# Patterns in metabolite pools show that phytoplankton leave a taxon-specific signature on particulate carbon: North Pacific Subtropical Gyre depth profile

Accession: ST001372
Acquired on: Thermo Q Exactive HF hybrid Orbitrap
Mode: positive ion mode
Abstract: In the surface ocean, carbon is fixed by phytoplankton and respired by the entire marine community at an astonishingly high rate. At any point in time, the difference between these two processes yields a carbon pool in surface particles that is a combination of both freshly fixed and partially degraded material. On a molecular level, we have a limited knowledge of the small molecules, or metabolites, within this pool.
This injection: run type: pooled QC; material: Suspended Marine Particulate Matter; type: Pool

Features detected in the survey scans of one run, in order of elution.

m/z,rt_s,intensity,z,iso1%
286.162,421,5.1e4,-,-
94.546,422,1.8e5,-,-
338.091,422,1.2e5,-,-
156.991,422,5.4e5,-,-
190.983,422,1.1e5,-,-
536.823,422,8.0e4,-,-
275.889,422,7.2e4,-,-
168.484,422,4.7e4,-,-
111.021,423,5.2e5,-,-
123.046,423,1.6e5,-,-
131.035,424,8.5e4,-,-
261.110,424,1.7e5,1,16
245.136,424,9.0e4,-,-
284.186,424,4.9e4,-,-
94.546,425,2.3e5,-,-
170.469,425,1.5e5,-,-
94.547,425,1.4e5,-,-
151.035,425,4.7e5,-,-
456.275,425,4.0e5,1,31
192.062,425,2.2e5,-,-
111.044,425,1.6e5,-,-
239.128,425,1.6e5,-,-
303.884,425,1.6e5,-,-
129.055,425,1.4e5,-,-
99.045,425,1.1e5,-,-
124.040,425,1.1e5,-,-
163.075,425,1.0e5,-,-
126.055,425,1.0e5,-,-
96.045,425,1.0e5,-,-
110.060,425,9.1e4,-,-
153.033,425,5.4e4,-,-
168.066,425,4.9e4,-,-
188.563,426,1.1e5,-,-
141.047,426,4.5e5,1,7
95.050,426,4.2e5,-,-
127.039,426,3.2e5,-,-
104.071,426,1.3e5,-,-
126.055,426,9.1e4,-,-
145.050,426,6.2e4,-,-
112.051,426,6.0e4,-,-
148.106,428,6.3e4,-,-
95.050,428,4.0e5,1,6
188.564,428,1.6e5,-,-
223.138,428,8.2e4,-,-
316.227,429,4.9e4,-,-
216.096,430,5.8e4,-,-
95.050,430,2.9e5,-,-
94.546,431,1.3e5,-,-
637.308,431,1.3e5,1,34
196.170,431,1.0e5,1,14
453.344,432,1.0e5,2,50
412.291,433,6.6e4,1,26
230.175,433,3.1e5,1,11
212.165,433,2.4e5,1,13
123.046,433,1.7e5,-,-
275.233,433,7.3e4,-,-
337.144,433,4.6e4,-,-
131.035,434,7.0e4,-,-
189.589,434,5.2e4,-,-
156.991,435,4.9e5,-,-
158.154,435,2.3e5,1,10
94.546,435,1.3e5,-,-
200.008,435,7.2e4,-,-
419.207,435,7.0e4,-,-
131.035,436,6.6e4,-,-
141.047,436,1.3e5,-,-
287.141,437,6.7e4,-,-
95.050,437,2.3e5,-,-
131.035,437,6.7e4,-,-
421.222,439,1.1e5,1,30
95.050,440,2.1e5,-,-
342.264,440,1.4e5,1,23
403.212,440,5.0e4,-,-
131.035,440,7.0e4,-,-
315.264,440,6.0e4,-,-
191.107,441,4.7e4,-,-
223.064,443,4.6e4,-,-
216.196,443,8.5e4,-,-
131.035,443,7.0e4,-,-
539.286,443,6.5e4,1,29
323.186,443,5.1e4,-,-
344.100,443,4.7e4,-,-
328.105,444,1.2e5,1,14
223.097,444,9.8e4,-,-
112.018,444,7.4e5,-,-
132.531,444,7.0e5,-,-
94.546,444,2.1e5,-,-
132.035,444,2.0e5,-,-
184.986,444,1.6e5,-,-
111.522,444,1.5e5,-,-
94.547,444,1.5e5,-,-
226.012,444,1.1e5,-,-
90.507,444,1.0e5,-,-
113.017,444,9.2e4,-,-
111.519,444,9.2e4,-,-
133.530,444,8.6e4,-,-
185.154,445,4.6e4,-,-
141.047,446,2.8e5,-,-
95.050,446,2.1e5,-,-
127.039,446,1.4e5,-,-
303.884,446,3.7e5,-,-
132.035,446,2.3e5,-,-
111.522,446,2.2e5,-,-
226.012,446,2.2e5,-,-
184.986,446,2.1e5,-,-
94.546,446,1.9e5,-,-
186.956,446,1.4e5,-,-
113.017,446,1.2e5,-,-
215.983,446,1.2e5,-,-
133.530,446,1.1e5,-,-
90.507,446,9.6e4,-,-
186.981,446,8.4e4,-,-
111.520,446,8.1e4,-,-
200.013,446,7.0e4,-,-
228.933,446,7.0e4,-,-
500.380,446,6.7e4,1,29
225.015,446,6.1e4,-,-
170.981,446,4.7e4,-,-
139.988,447,4.3e5,-,-
181.014,447,2.8e5,-,-
198.017,447,1.7e5,-,-
141.984,447,1.5e5,-,-
183.010,447,1.1e5,-,-
207.018,447,6.3e4,-,-
95.050,448,2.1e5,-,-
316.227,448,6.9e4,1,19
223.097,449,6.7e4,-,-
196.170,450,5.9e5,1,13
207.552,450,1.4e5,-,-
228.065,450,7.8e4,-,-
220.079,450,4.4e5,-,-
260.113,450,8.0e4,-,-
201.131,450,6.3e4,-,-
300.106,450,4.6e4,-,-
199.566,451,2.2e5,2,13
131.035,451,6.6e4,-,-
220.581,451,5.8e4,-,-
286.157,451,7.6e4,-,-
156.991,451,5.2e5,-,-
94.547,453,5.1e4,-,-
141.047,454,2.0e5,-,-
484.270,454,1.2e5,1,29
163.112,455,6.4e4,-,-
573.252,455,4.8e5,1,27
551.270,455,2.0e5,1,27
209.117,455,1.4e5,1,12
191.107,455,9.7e4,-,-
127.039,456,1.6e5,-,-
596.328,456,7.1e4,1,25
267.159,458,5.4e4,-,-
156.991,459,7.4e5,-,-
139.988,459,3.5e5,-,-
158.986,459,2.7e5,-,-
181.015,459,2.5e5,-,-
183.010,459,1.1e5,-,-
141.984,459,1.1e5,-,-
184.986,459,9.6e4,-,-
226.012,459,6.6e4,-,-
207.018,459,5.1e4,-,-
141.047,460,3.0e5,1,8
417.227,461,4.9e5,1,25
353.211,461,9.6e4,1,30
371.222,461,7.9e4,1,23
399.217,461,7.8e4,1,26
269.117,461,5.7e4,-,-
289.631,461,5.2e4,-,-
188.564,462,1.3e5,-,-
131.035,462,8.0e4,-,-
302.233,463,4.7e4,-,-
209.077,463,1.5e5,-,-
156.991,464,3.6e5,-,-
316.227,464,1.1e5,1,18
209.573,464,7.5e4,-,-
216.561,464,4.8e4,-,-
274.090,465,6.4e5,2,26
319.054,465,2.7e5,1,13
293.999,465,1.9e5,1,10
167.548,465,1.6e5,2,15
195.550,465,1.3e5,-,-
370.067,465,8.5e4,-,-
190.058,465,6.4e4,-,-
415.212,465,6.0e4,-,-
278.027,465,2.6e5,-,-
180.073,465,2.0e5,2,12
231.116,465,1.5e5,-,-
339.069,465,1.4e5,1,18
282.076,465,1.3e5,2,23
450.249,465,1.3e5,1,27
433.222,465,1.1e5,1,20
215.090,465,1.1e5,-,-
195.050,465,8.8e4,-,-
360.118,465,6.4e4,2,34
197.046,465,6.3e4,-,-
175.535,465,6.1e4,-,-
275.088,465,5.6e4,-,-
259.148,465,5.0e4,-,-
380.095,465,4.5e4,-,-
189.060,465,1.5e5,2,16
183.140,465,5.0e4,-,-
289.143,466,1.2e5,1,18
382.244,466,9.1e4,-,-
95.050,466,6.8e5,1,6
127.039,466,1.7e5,-,-
141.047,466,1.2e5,-,-
213.018,466,7.4e4,-,-
156.991,467,1.5e5,-,-
141.047,468,4.3e5,-,-
127.039,468,2.7e5,-,-
589.303,468,8.0e4,1,42
131.035,468,7.6e4,-,-
127.050,468,6.9e4,-,-
126.055,468,6.2e4,-,-
185.154,468,4.8e4,-,-
131.035,469,8.1e4,-,-
309.131,469,3.8e5,1,14
304.176,469,2.4e5,1,17
332.207,469,1.3e5,1,17
269.211,469,6.9e4,-,-
251.201,469,6.6e4,-,-
293.157,469,5.2e4,-,-
141.047,469,3.4e5,-,-
113.060,469,2.3e5,-,-
287.149,469,7.3e4,-,-
225.055,471,7.8e4,-,-
141.047,472,3.5e5,-,-
195.123,472,2.7e5,-,-
95.050,472,2.5e5,-,-
126.055,472,1.2e5,-,-
104.071,472,1.0e5,-,-
99.045,472,9.7e4,-,-
231.116,472,8.9e4,-,-
98.061,472,5.9e4,-,-
110.060,472,5.7e4,-,-
112.076,472,5.3e4,-,-
94.546,473,8.4e4,-,-
131.035,473,7.2e4,-,-
349.201,473,4.8e4,-,-
156.991,474,1.6e5,-,-
433.223,474,6.8e4,1,30
265.104,474,5.5e4,-,-
141.047,475,2.3e5,-,-
127.039,475,2.2e5,-,-
322.243,475,5.9e4,1,24
255.159,475,4.1e5,1,13
300.217,475,1.2e5,1,18
272.186,475,8.7e4,-,-
131.035,475,8.5e4,-,-
375.290,475,5.3e4,-,-
221.117,476,4.9e4,-,-
260.122,476,4.5e4,-,-
289.249,476,3.1e5,1,14
348.202,476,1.9e5,1,13
470.333,476,9.6e4,1,26
317.211,476,2.0e5,1,23
266.173,476,1.8e5,1,14
195.123,476,1.7e5,-,-
370.259,476,1.6e5,1,28
353.157,476,1.2e5,1,16
299.201,476,1.1e5,1,21
335.222,476,9.6e4,1,22
250.199,476,7.5e4,-,-
95.050,477,3.3e5,-,-
358.175,477,1.6e5,1,25
156.991,477,1.5e5,-,-
375.214,477,7.6e4,-,-
141.047,477,1.4e5,-,-
131.035,477,8.5e4,-,-
236.086,477,6.8e4,-,-
195.123,478,1.2e5,-,-
319.139,478,6.5e4,-,-
231.159,478,5.6e4,-,-
341.121,478,4.7e4,-,-
196.597,479,7.8e4,-,-
269.147,479,5.2e4,-,-
149.023,480,4.8e5,1,7
223.097,480,3.2e5,1,11
177.055,480,2.4e5,1,10
190.050,480,1.1e5,-,-
183.140,480,4.7e4,-,-
156.991,481,1.6e5,-,-
195.123,481,1.5e5,-,-
141.047,481,1.2e5,-,-
261.128,481,5.3e4,-,-
179.107,482,4.9e4,-,-
156.991,483,1.6e5,-,-
131.035,483,9.7e4,-,-
188.564,484,1.4e5,-,-
95.050,485,1.9e5,1,9
433.223,485,5.5e5,1,24
450.249,485,2.9e5,1,20
198.011,485,2.2e5,-,-
331.191,485,9.7e4,1,24
297.628,485,9.5e4,2,28
393.191,485,4.7e4,-,-
301.180,485,4.5e4,-,-
195.123,486,1.4e5,-,-
311.185,486,4.6e4,-,-
209.077,487,9.3e4,-,-
267.196,487,8.3e4,1,21
156.991,488,1.5e5,-,-
131.035,488,8.6e4,-,-
347.149,488,4.9e4,-,-
215.090,489,8.2e4,-,-
349.201,489,4.6e4,-,-
94.546,490,9.1e4,-,-
145.035,491,2.6e5,-,-
156.991,491,1.7e5,-,-
226.200,491,5.7e4,-,-
111.021,492,3.6e5,-,-
95.050,492,2.8e5,-,-
195.123,492,1.5e5,-,-
255.159,492,5.2e4,-,-
156.991,493,1.6e5,-,-
277.107,494,8.7e4,-,-
347.186,494,7.2e4,1,25
620.264,494,5.0e4,1,31
225.196,495,4.7e5,-,-
223.163,495,2.9e5,-,-
195.123,495,1.6e5,-,-
116.053,495,1.5e5,-,-
156.991,495,1.5e5,-,-
260.555,495,9.6e4,2,26
183.140,495,8.7e4,-,-
136.062,496,5.7e5,-,-
141.047,496,2.0e5,-,-
131.035,496,8.9e4,-,-
281.117,497,7.2e4,-,-
156.991,497,1.7e5,-,-
433.223,498,4.9e4,1,31
123.046,499,2.1e5,-,-
131.035,499,1.0e5,-,-
94.546,502,9.2e4,-,-
95.050,503,1.5e5,-,-
233.154,503,4.6e4,-,-
188.564,505,1.4e5,-,-
273.254,505,5.9e4,-,-
217.122,505,4.9e4,-,-
315.159,505,2.3e5,1,20
127.039,506,5.5e5,-,-
95.050,506,3.6e5,1,6
141.047,506,3.5e5,-,-
195.123,506,2.5e5,1,6
123.055,506,1.3e5,-,-
110.060,506,9.9e4,-,-
96.045,506,8.7e4,-,-
104.071,506,8.2e4,-,-
124.040,506,8.0e4,-,-
128.071,506,6.0e4,-,-
231.116,506,5.3e4,-,-
98.061,506,5.2e4,-,-
235.133,506,5.2e4,-,-
111.056,506,5.2e4,-,-
238.597,506,5.2e4,-,-
99.045,506,5.1e4,-,-
132.102,506,5.1e4,-,-
213.160,506,4.6e4,-,-
129.128,506,8.7e4,-,-
228.196,506,3.6e5,1,13
250.178,506,4.6e4,-,-
195.123,507,1.5e5,-,-
156.991,508,1.5e5,-,-
95.050,508,1.6e5,-,-
141.047,509,1.9e5,-,-
94.546,509,1.0e5,-,-
156.991,509,1.5e5,-,-
333.206,509,5.6e4,-,-
316.249,510,5.7e4,-,-
195.123,511,1.3e5,-,-
172.170,511,1.1e5,-,-
209.077,511,8.7e4,-,-
440.286,513,1.7e5,1,25
141.047,513,2.1e5,-,-
375.217,513,1.2e5,1,24
349.195,513,7.8e4,-,-
269.211,513,6.1e4,-,-
235.133,514,5.3e5,1,15
95.050,514,2.3e5,-,-
199.169,514,1.7e5,1,11
217.122,514,1.6e5,1,14
195.123,514,1.4e5,-,-
111.117,514,7.1e4,-,-
191.107,514,4.7e4,-,-
156.991,514,1.6e5,-,-
284.041,514,5.8e4,-,-
217.180,514,5.0e4,-,-
304.691,515,1.4e5,-,-
198.584,515,5.0e4,-,-
199.988,515,7.5e5,-,-
195.123,515,1.8e5,1,8
127.039,515,1.1e5,-,-
325.216,516,6.0e4,1,29
401.230,516,5.9e4,-,-
311.186,516,6.3e5,1,17
136.062,516,5.7e5,-,-
343.227,516,2.4e5,1,27
356.243,516,1.5e5,1,23
396.275,516,1.4e5,1,25
361.238,516,7.2e4,1,29
599.305,516,5.9e4,1,29
317.196,516,5.8e4,-,-
